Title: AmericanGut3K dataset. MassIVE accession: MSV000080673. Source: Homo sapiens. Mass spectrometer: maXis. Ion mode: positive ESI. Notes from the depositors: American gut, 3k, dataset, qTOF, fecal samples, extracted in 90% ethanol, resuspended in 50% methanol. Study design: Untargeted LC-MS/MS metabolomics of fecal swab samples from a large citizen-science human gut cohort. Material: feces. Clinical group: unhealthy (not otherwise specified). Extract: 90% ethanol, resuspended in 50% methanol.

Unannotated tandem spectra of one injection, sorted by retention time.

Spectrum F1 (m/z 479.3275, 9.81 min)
> 70 %: 479.324
30–70 %: 98.983
10–30 %: 124.936
≤ 10 %: 219.148, 308.070, 311.294

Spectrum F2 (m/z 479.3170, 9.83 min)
> 70 %: 479.323
30–70 %: 98.983
10–30 %: 477.316
≤ 10 %: 91.983, 124.936, 177.103, 240.151, 267.172, 268.170, 311.087, 311.135, 435.360

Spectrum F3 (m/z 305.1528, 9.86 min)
> 70 %: 305.156
10–30 %: 91.052
≤ 10 %: 90.975, 147.012, 285.261, 303.144

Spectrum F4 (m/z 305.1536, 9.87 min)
> 70 %: 305.155
10–30 %: 91.052, 212.232
≤ 10 %: 95.050, 168.035, 203.976, 212.201, 246.085, 259.143, 260.023, 286.795, 303.131

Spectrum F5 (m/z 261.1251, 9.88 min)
> 70 %: 90.975
30–70 %: 102.110, 189.088

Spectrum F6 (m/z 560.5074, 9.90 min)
> 70 %: 560.509
30–70 %: 124.087, 126.064
10–30 %: 125.067, 126.085, 137.010, 237.141, 244.885, 255.145, 266.015, 277.938, 377.010, 385.227, 415.226, 427.231, 492.378, 552.928, 556.995

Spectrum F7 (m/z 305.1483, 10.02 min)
> 70 %: 212.242
30–70 %: 91.054, 303.146
10–30 %: 104.007, 168.035, 169.037, 170.027, 212.200, 213.095, 213.211

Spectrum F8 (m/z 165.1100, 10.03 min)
> 70 %: 165.109
30–70 %: 124.085
10–30 %: 148.085
≤ 10 %: 83.059, 107.057, 123.097, 123.943, 125.062, 125.091, 139.087, 149.079

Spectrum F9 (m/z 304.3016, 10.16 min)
> 70 %: 212.243
30–70 %: 147.009, 167.929, 190.019, 191.080, 213.235, 258.011, 278.148, 302.313
10–30 %: 123.100

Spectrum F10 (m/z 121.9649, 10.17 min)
> 70 %: 121.964
10–30 %: 83.060

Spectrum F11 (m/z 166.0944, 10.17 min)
> 70 %: 124.085, 166.095
10–30 %: 123.088, 125.075
≤ 10 %: 83.055, 84.042, 148.085

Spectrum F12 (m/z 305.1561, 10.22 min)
> 70 %: 305.155
10–30 %: 190.019, 212.237
≤ 10 %: 87.979, 100.036, 170.027, 266.114, 303.135
